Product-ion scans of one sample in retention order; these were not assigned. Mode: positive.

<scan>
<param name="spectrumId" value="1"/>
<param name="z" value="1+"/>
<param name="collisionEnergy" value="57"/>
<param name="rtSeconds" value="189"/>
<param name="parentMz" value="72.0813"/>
<masses>55.0548 72.0813 57.0579 56.0501 53.0392</masses>
<heights>100 81 42 11 4</heights>
</scan>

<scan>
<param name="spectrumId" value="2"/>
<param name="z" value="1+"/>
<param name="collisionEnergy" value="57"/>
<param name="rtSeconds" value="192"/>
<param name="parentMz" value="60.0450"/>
<masses>60.0450 51.3247 52.9764</masses>
<heights>100 1 1</heights>
</scan>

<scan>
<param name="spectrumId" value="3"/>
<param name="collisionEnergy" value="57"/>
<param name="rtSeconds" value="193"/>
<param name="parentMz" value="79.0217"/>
<masses>63.9983 79.0217 61.0113 62.0191 62.9905</masses>
<heights>100 96 23 8 4</heights>
</scan>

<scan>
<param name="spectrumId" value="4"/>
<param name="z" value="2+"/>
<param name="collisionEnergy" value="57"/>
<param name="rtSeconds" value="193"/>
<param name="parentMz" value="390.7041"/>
<masses>70.0657 110.0717 390.7047 156.0770 235.1195 84.0815 253.1299 93.0451 83.0609 528.2792</masses>
<heights>100 89 68 28 23 21 21 16 16 13</heights>
</scan>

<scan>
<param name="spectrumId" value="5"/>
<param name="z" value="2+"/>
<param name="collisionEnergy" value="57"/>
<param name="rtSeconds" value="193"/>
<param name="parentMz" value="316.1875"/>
<masses>110.0716 70.0656 84.0815 156.0769 316.1881 83.0610 93.0453 129.1019 56.0502 458.2891</masses>
<heights>100 28 24 23 21 16 13 10 8 7</heights>
</scan>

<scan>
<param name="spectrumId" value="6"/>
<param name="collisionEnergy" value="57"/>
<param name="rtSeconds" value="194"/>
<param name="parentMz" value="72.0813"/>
<masses>55.0548 72.0813 57.0579 56.0501 53.0392</masses>
<heights>100 87 48 10 6</heights>
</scan>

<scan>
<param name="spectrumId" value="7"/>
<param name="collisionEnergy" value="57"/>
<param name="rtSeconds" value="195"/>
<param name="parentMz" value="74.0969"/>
<masses>74.0969 56.0501 57.0341 57.0705 63.2767</masses>
<heights>100 19 8 3 1</heights>
</scan>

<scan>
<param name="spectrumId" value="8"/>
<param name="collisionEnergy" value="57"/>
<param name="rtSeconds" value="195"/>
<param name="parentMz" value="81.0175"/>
<masses>65.9941 81.0175 63.0070 64.0148 64.9863</masses>
<heights>100 95 25 7 3</heights>
</scan>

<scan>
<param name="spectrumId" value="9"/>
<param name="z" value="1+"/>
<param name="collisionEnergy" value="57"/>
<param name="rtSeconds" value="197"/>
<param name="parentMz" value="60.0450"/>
<masses>60.0450 60.0813</masses>
<heights>100 8</heights>
</scan>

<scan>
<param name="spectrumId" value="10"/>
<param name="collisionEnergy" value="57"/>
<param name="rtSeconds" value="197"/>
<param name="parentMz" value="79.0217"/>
<masses>63.9983 79.0217 61.0112 62.0190 62.9905</masses>
<heights>100 94 23 7 4</heights>
</scan>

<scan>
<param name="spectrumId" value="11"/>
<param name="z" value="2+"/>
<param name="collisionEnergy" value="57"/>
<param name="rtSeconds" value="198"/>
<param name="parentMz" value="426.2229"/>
<masses>110.0716 426.2222 70.0657 83.0606 156.0772 253.1285 235.1188 599.3204 211.1179 104.1118</masses>
<heights>100 89 79 25 22 19 19 19 15 12</heights>
</scan>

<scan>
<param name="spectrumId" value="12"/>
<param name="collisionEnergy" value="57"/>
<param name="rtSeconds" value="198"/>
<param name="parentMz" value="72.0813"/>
<masses>55.0548 72.0813 57.0579 56.0501 53.0392</masses>
<heights>100 82 46 11 6</heights>
</scan>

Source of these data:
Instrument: Thermo Q Exactive HF hybrid Orbitrap
Material: bacterial growth medium
Dose: 20 µM
Run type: medium control
Treatment: vehicle (DMSO)
Medium: Brain Heart Infusion
This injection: sample source: bacterial growth media
Project: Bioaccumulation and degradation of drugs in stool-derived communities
